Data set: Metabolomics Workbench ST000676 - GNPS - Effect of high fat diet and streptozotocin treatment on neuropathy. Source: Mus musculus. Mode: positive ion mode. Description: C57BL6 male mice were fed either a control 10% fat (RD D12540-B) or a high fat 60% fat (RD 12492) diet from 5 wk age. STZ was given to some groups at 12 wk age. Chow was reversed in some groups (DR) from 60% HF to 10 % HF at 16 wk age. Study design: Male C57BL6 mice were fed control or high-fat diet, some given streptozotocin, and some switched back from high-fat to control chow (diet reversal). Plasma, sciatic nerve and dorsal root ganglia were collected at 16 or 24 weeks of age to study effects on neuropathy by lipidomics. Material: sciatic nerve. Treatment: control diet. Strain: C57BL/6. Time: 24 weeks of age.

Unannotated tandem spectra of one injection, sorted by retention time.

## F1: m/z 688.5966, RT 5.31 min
59.0611/10  149.0190/6  163.1115/5  179.1061/6  219.1736/13
262.1504/5  279.1671/10  280.1664/7  391.2799/6  392.2819/18
392.2928/12  393.2947/23  490.4640/6  503.2939/6  547.4705/10
571.3740/41  573.4799/13  573.5019/5  585.1693/8  586.1792/21
586.2091/5  630.4448/100  632.3347/16  670.5067/10  670.5282/7
670.5486/12  671.4301/9  671.4825/18  686.1927/5  688.5955/65

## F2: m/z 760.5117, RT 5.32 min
184.0715/9  575.5029/100  760.5164/59

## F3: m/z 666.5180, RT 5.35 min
184.0718/5  608.4662/100  621.3451/74  666.5182/21

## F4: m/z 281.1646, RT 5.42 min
149.0216/60  150.0255/83  151.0274/100  205.0897/5  206.0873/9
207.0912/21  281.1629/29

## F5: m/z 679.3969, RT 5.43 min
184.0724/100  185.0756/20

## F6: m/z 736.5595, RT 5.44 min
184.0725/13  595.4702/14  678.5065/100

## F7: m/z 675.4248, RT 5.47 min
184.0724/22  265.2690/1  397.2979/1  494.4926/1  657.5035/1
657.5399/3  675.4242/100

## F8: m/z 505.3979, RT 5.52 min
59.0620/32  227.0907/2  505.3959/100

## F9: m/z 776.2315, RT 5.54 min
184.0704/3  207.0369/2  223.0612/3  266.9953/3  281.0484/11
297.0867/4  341.0134/7  341.0322/2  355.0710/22  371.0987/24
389.1137/3  415.0514/3  429.0855/10  445.1192/14  503.1132/10
519.1377/1  519.1470/3  575.5317/1  591.5258/3  593.4451/6
593.4726/2  717.4281/2  717.4529/3  725.1671/2  741.1918/14
754.1409/1  758.5524/1  776.2315/100

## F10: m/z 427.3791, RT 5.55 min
59.0699/4  121.1027/10  139.1141/11  185.1187/86  203.1241/9
315.2504/11  324.3383/5  383.1674/6  410.4113/8  427.3825/100

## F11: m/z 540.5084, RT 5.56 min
59.0616/100  88.1174/7  133.0869/17  253.1018/16  480.1490/11
505.4347/51  523.4313/29  523.4410/12  523.4887/46

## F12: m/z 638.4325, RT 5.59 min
453.1238/5  509.1846/21  565.2506/15  621.3104/100  638.4357/17

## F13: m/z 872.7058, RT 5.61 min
88.1128/9  89.0722/4  184.0726/9  219.1728/4  575.5075/3
611.5387/14  612.5421/86  687.6291/11  806.5154/5  872.7078/100

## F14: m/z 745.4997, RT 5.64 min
163.1103/5  184.0743/16  219.1741/100  308.2976/4  686.4927/4
727.5486/7  728.4550/12  728.4905/4

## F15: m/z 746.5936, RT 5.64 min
164.1137/6  184.0724/87  219.1728/100  220.1758/56  265.2467/9
308.3008/7  339.2737/5  339.2939/21  341.2914/5  355.2804/10
390.2626/5  462.3040/12  480.3033/7  547.4767/7  561.5246/50
566.5477/13  584.5324/5  584.5624/6  584.5963/5  605.5234/7
605.5460/29  631.5602/5  686.3199/17  688.4946/7  729.4426/10
729.4749/9  744.1810/15  744.2913/5

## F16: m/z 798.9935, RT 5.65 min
149.0232/13  184.0744/6  279.1543/4  327.2953/12  391.2864/54
392.2923/5  600.5562/4  613.5228/100  614.5237/29  615.5042/6
618.5916/22  636.5856/6  739.4860/15  780.6182/19  780.6398/19

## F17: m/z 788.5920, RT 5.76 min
184.0732/19  603.5318/36  647.5025/4  730.5403/100

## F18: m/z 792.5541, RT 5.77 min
339.2886/9  649.5183/100  734.5652/10  739.5227/5  775.5300/19
792.5527/96

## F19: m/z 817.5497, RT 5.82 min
179.1065/6  184.0720/64  185.0749/4  219.1732/50  235.1669/4
336.1872/4  364.1848/5  470.2257/9  526.2902/7  554.3613/3
576.2695/5  582.3536/5  601.5754/4  619.5841/10  628.5353/39
632.3259/8  636.5940/3  637.5932/14  655.6096/7  688.3982/18
730.5402/21  744.4582/10  759.5641/47  772.5236/4  799.6445/41
800.5383/9  800.5754/3  817.5463/100

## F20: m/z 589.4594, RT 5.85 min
59.0635/11  311.2487/2  571.4908/2  587.5565/1  589.4637/100

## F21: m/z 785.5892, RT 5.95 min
59.0625/1  184.0726/7  207.9944/1  600.4955/1  644.5146/4
666.4807/3  725.5562/21  785.5790/100

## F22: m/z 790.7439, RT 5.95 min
369.3507/11  404.3866/5  603.5336/16  604.5375/21  605.5404/100
649.5107/9

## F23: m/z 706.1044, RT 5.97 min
124.9996/4  184.0728/100  185.0758/30  186.0772/15

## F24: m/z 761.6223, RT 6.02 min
184.0722/78  185.0754/9  575.5042/7  576.5057/63  604.5384/10
620.5314/18  703.5737/100

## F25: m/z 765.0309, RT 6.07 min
184.0725/11  337.2724/13  623.5029/100  624.5073/67  706.5383/42
707.5406/24  765.0284/6

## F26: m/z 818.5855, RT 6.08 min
184.0719/100  311.2543/5  337.2729/12  339.2866/29  478.2969/12
480.3092/32  603.5319/7  620.5933/10  620.6144/6  627.5303/16
629.5474/37  631.5579/9  633.5800/55  638.6090/30  656.6213/28
726.5628/6  760.5878/33  800.6245/5  801.5632/6  810.5413/5

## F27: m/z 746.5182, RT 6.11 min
184.0710/6  185.0744/1  286.2466/1  310.2743/1  311.2585/1
312.2602/1  339.2870/11  361.2697/1  362.2459/6  385.2716/15
408.2477/1  508.2785/1  548.4719/1  549.4780/2  561.5208/1
605.4908/4  687.4229/2  728.5406/1  746.5280/100

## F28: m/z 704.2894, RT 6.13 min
184.0725/100  185.0759/13

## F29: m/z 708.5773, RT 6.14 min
184.0727/100  185.0758/42  186.0771/20  706.2855/6

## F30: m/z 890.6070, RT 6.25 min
613.5546/54  630.5536/20  705.5803/100  790.6581/13  792.6622/34
806.5699/4  807.5811/13  810.6724/10  830.5226/6  832.5855/16
873.5860/21

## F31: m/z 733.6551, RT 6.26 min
86.0974/4  125.0001/10  184.0730/100  184.9622/7  185.0755/42
731.2177/18

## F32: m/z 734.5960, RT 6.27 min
125.0003/5  184.0727/100  185.0756/53  186.0773/28  732.2133/11

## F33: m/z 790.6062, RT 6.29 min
184.0729/14  604.5343/4  605.5482/89  649.5194/24  732.5536/100

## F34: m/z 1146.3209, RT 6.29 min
184.0745/6  571.4742/3  605.5588/16  623.5051/9  645.4743/9
732.5499/60  733.5541/11  754.5334/43  754.5643/11  755.5396/17
758.5588/9  764.5223/7  792.5630/5  806.5351/7  806.5848/15
807.5816/8  828.5085/11  828.5446/13  828.5796/16  1146.3114/100

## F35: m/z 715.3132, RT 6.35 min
184.0703/13  184.0825/5  264.2721/12  288.2439/6  313.2737/26
339.2843/10  573.4900/4  574.4723/48  574.4904/100  575.4927/37
575.5113/17  600.4962/71  600.5316/18  697.5815/19

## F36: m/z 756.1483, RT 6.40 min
184.0734/100  185.0751/6  572.4791/14  573.4982/6  575.4902/5
576.5378/7  696.4729/6  696.4959/6  731.6362/7  732.5507/7
738.5759/10  738.6041/4

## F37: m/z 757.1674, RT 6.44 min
184.0720/100  262.2513/9  558.5215/12  572.4888/6  575.4847/10
576.5144/5  576.5364/11  576.5593/9  577.5174/5  577.5433/6
603.5380/17  695.4531/7  732.5319/14  732.5573/11  733.5658/7
738.5938/44  739.5911/35  754.5372/29  755.5044/4  755.5305/22
755.5501/4

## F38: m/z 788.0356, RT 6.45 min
184.0722/12  603.5328/100

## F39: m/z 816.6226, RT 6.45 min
184.0723/8  631.5643/100  675.5342/21  758.5687/66

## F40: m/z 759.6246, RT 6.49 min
124.9995/6  184.0723/100  185.0751/43  757.1506/14
